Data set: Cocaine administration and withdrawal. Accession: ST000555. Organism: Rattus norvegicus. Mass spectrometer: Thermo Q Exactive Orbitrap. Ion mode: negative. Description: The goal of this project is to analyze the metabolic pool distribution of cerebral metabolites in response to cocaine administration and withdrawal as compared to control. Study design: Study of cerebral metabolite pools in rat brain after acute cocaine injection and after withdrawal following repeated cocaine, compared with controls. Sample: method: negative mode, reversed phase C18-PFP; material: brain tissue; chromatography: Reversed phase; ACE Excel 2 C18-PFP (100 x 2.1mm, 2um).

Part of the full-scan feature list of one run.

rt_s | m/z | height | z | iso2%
40 | 679.7 | 2.4e4 | - | -
40 | 587.9 | 2.3e4 | - | -
40 | 317.2 | 2.3e4 | - | -
40 | 614.7 | 2.3e4 | - | -
40 | 549.9 | 2.3e4 | - | -
40 | 684.8 | 2.3e4 | - | -
40 | 428.9 | 2.3e4 | - | -
40 | 793.7 | 2.2e4 | - | -
40 | 732.9 | 2.2e4 | - | -
40 | 565.0 | 2.2e4 | - | -
40 | 887.8 | 2.2e4 | - | -
40 | 616.1 | 2.1e4 | - | -
40 | 548.7 | 2.1e4 | - | -
40 | 974.2 | 2.1e4 | - | -
40 | 808.7 | 2.1e4 | - | -
40 | 202.0 | 2.1e4 | - | -
40 | 561.9 | 2.1e4 | - | -
40 | 718.0 | 2.1e4 | - | -
40 | 781.1 | 2.1e4 | - | -
40 | 782.1 | 2.1e4 | - | -
40 | 701.7 | 2.0e4 | - | -
40 | 731.8 | 2.0e4 | - | -
40 | 595.9 | 2.0e4 | - | -
40 | 579.8 | 2.0e4 | - | -
40 | 425.1 | 1.9e4 | - | -
40 | 577.7 | 1.9e4 | - | -
40 | 761.0 | 1.9e4 | - | -
40 | 415.0 | 1.9e4 | - | -
40 | 704.8 | 1.9e4 | - | -
40 | 628.8 | 1.8e4 | - | -
40 | 467.8 | 1.8e4 | - | -
40 | 417.9 | 1.8e4 | - | -
40 | 786.5 | 1.8e4 | - | -
40 | 483.8 | 1.7e4 | - | -
40 | 571.0 | 1.7e4 | - | -
40 | 910.9 | 1.7e4 | - | -
40 | 859.5 | 1.6e4 | - | -
40 | 528.9 | 1.6e4 | - | -
40 | 895.9 | 1.6e4 | - | -
40 | 506.9 | 1.6e4 | - | -
40 | 522.0 | 1.5e4 | - | -
40 | 734.9 | 1.5e4 | - | -
40 | 817.9 | 1.5e4 | - | -
40 | 596.9 | 1.5e4 | - | -
40 | 444.8 | 1.4e4 | - | -
40 | 597.9 | 1.4e4 | - | -
40 | 463.0 | 1.4e4 | - | -
40 | 678.5 | 1.4e4 | - | -
40 | 916.2 | 1.4e4 | - | -
40 | 158.0 | 1.4e4 | - | -
40 | 554.8 | 1.4e4 | - | -
40 | 527.8 | 1.3e4 | - | -
40 | 499.8 | 1.2e4 | - | -
40 | 270.1 | 3.5e4 | - | -
40 | 877.8 | 3.5e4 | - | -
40 | 924.6 | 3.4e4 | - | -
40 | 767.8 | 3.3e4 | - | -
40 | 431.9 | 3.3e4 | - | -
40 | 966.4 | 3.0e4 | 1 | -
40 | 858.9 | 2.8e4 | - | -
40 | 771.8 | 2.7e4 | 1 | -
40 | 620.8 | 2.6e4 | - | -
40 | 480.8 | 2.5e4 | - | -
40 | 802.9 | 2.3e4 | 1 | -
40 | 439.9 | 2.3e4 | - | -
40 | 604.9 | 2.3e4 | - | -
40 | 869.2 | 2.2e4 | - | -
40 | 573.0 | 2.2e4 | - | -
40 | 905.7 | 2.2e4 | - | -
40 | 920.2 | 2.1e4 | - | -
40 | 866.0 | 2.1e4 | - | -
40 | 434.8 | 2.1e4 | - | -
40 | 529.8 | 2.1e4 | - | -
40 | 342.9 | 2.1e4 | - | -
40 | 737.0 | 2.1e4 | 1 | -
40 | 567.9 | 2.0e4 | - | -
40 | 740.9 | 2.0e4 | - | -
40 | 526.9 | 2.0e4 | - | -
40 | 806.0 | 2.0e4 | - | -
40 | 520.8 | 2.0e4 | - | -
40 | 622.9 | 1.9e4 | - | -
40 | 758.8 | 1.9e4 | - | -
40 | 691.8 | 1.9e4 | 1 | -
40 | 580.9 | 1.9e4 | - | -
40 | 823.8 | 1.8e4 | - | -
40 | 458.9 | 1.8e4 | - | -
40 | 425.9 | 1.8e4 | - | -
40 | 414.0 | 1.8e4 | - | -
40 | 746.7 | 1.8e4 | - | -
40 | 971.6 | 1.8e4 | - | -
40 | 656.9 | 1.7e4 | - | -
40 | 789.9 | 1.7e4 | - | -
40 | 836.6 | 1.6e4 | - | -
40 | 938.6 | 1.6e4 | - | -
40 | 928.4 | 1.6e4 | - | -
40 | 571.8 | 1.5e4 | - | -
40 | 652.1 | 1.5e4 | - | -
40 | 534.9 | 1.5e4 | - | -
40 | 239.1 | 1.5e4 | - | -
40 | 570.0 | 1.5e4 | - | -
